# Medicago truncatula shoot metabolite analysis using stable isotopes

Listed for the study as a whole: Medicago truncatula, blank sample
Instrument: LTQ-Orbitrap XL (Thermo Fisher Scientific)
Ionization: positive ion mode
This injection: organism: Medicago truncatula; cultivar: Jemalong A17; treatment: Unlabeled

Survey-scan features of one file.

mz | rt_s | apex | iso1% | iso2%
472.208 | 1903 | 4.1e5 | 48 | -
491.181 | 1903 | 4.0e5 | 23 | 9
249.061 | 1903 | 3.3e5 | 10 | -
217.073 | 1903 | 3.3e5 | 16 | -
927.443 | 1903 | 3.0e5 | 43 | 13
303.108 | 1903 | 3.0e5 | 14 | -
115.112 | 1903 | 2.8e5 | - | -
321.119 | 1903 | 2.7e5 | 15 | -
327.144 | 1903 | 2.5e5 | 15 | -
950.519 | 1903 | 2.2e5 | 38 | -
231.050 | 1903 | 2.1e5 | 9 | -
205.180 | 1903 | 1.8e5 | 13 | -
943.407 | 1903 | 1.7e5 | 35 | -
905.461 | 1903 | 1.5e5 | 46 | -
698.321 | 1903 | 1.4e5 | 68 | -
209.561 | 1903 | 1.4e5 | - | -
453.234 | 1903 | 1.4e5 | 20 | -
397.171 | 1903 | 1.4e5 | - | -
246.094 | 1903 | 1.3e5 | - | -
585.288 | 1903 | 1.3e5 | - | -
497.198 | 1903 | 1.2e5 | 20 | -
949.425 | 1903 | 1.0e5 | 57 | -
470.272 | 1905 | 1.2e5 | - | -
706.346 | 1905 | 1.1e5 | 49 | -
661.288 | 1905 | 1.1e5 | 38 | -
470.250 | 1906 | 1.4e5 | - | -
580.334 | 1908 | 1.5e5 | 27 | -
814.460 | 1908 | 9.6e4 | 38 | -
798.465 | 1913 | 1.3e5 | 38 | -
186.957 | 1915 | 1.5e5 | - | -
158.962 | 1915 | 1.0e5 | - | -
542.318 | 1917 | 2.2e5 | 23 | -
519.242 | 1917 | 1.6e5 | - | -
441.197 | 1917 | 1.5e5 | - | -
497.260 | 1917 | 1.3e5 | - | -
465.234 | 1919 | 6.0e5 | 22 | -
510.292 | 1919 | 5.0e5 | 26 | -
487.216 | 1919 | 4.1e5 | 23 | -
447.223 | 1919 | 3.7e5 | 22 | -
252.094 | 1919 | 1.5e5 | - | -
